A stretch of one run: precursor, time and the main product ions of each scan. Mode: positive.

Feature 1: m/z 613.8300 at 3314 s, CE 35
520.4284=100 570.5184=78 604.1581=69 595.0574=46 579.6682=41 596.1547=38 575.2397=38 457.1300=34 346.2405=23 463.2243=23

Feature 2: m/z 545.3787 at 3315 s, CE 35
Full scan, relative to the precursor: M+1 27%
527.3610=100 528.4874=62 509.4203=23 510.3729=18 462.4525=17 492.4511=11 444.4193=11 491.3615=9 443.4289=8 461.3331=7

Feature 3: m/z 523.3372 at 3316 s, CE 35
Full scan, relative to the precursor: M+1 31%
505.2978=100 439.3307=30 487.1620=11 469.3785=6

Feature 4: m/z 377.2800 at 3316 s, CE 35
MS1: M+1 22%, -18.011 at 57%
359.2954=100 342.3604=7 341.1574=2

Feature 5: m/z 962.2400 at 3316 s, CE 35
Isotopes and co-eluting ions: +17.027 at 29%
934.2612=100 948.0603=28 851.4484=19 735.4789=17 784.5861=16 763.3858=11 762.7769=11 940.8081=11 621.9837=7 721.7635=6

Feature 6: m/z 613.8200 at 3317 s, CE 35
595.3809=100 596.3336=73 592.3283=53 451.1268=35 399.3210=30 578.3004=23 515.8673=20 500.9304=19 387.0598=18 417.4346=17

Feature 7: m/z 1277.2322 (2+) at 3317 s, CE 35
1982.1837=100 1914.4093=87 1990.3474=78 1902.2001=67 1929.5779=53 1956.3524=52 1998.1525=38 1951.7629=31 1971.2950=19 1920.9713=18

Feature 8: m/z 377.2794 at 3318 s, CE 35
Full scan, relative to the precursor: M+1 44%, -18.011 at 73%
359.2935=100 342.3676=8 317.9787=3 126.0477=3 243.0511=3 341.6849=2

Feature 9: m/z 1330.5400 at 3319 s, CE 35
1308.9283=100 1284.6343=91 1248.6854=37 612.8523=30 1280.8511=28 1008.5172=23 1156.6924=22 1191.8752=18 694.4220=16 424.2201=9

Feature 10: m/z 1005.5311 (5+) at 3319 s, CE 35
1982.5740=100 1947.0906=93 1127.4532=71 1822.9589=60 1179.9988=51 1960.1000=45 1975.6195=43 1989.4972=35 1128.1617=34 944.1385=29

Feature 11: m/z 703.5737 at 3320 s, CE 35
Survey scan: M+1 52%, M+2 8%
685.4761=100 694.3146=88 695.4620=69 569.1748=42 314.0560=38 620.9490=31 383.4219=30 479.3904=29 304.0098=27 519.1166=25

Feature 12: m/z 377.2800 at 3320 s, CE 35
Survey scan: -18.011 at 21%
359.3345=100 360.2776=5 342.2863=4

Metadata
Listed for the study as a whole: food metagenome, blank sample
MS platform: LTQ-FT (Thermo Fisher Scientific)
Sample: food: Bread; organism: food metagenome
Study: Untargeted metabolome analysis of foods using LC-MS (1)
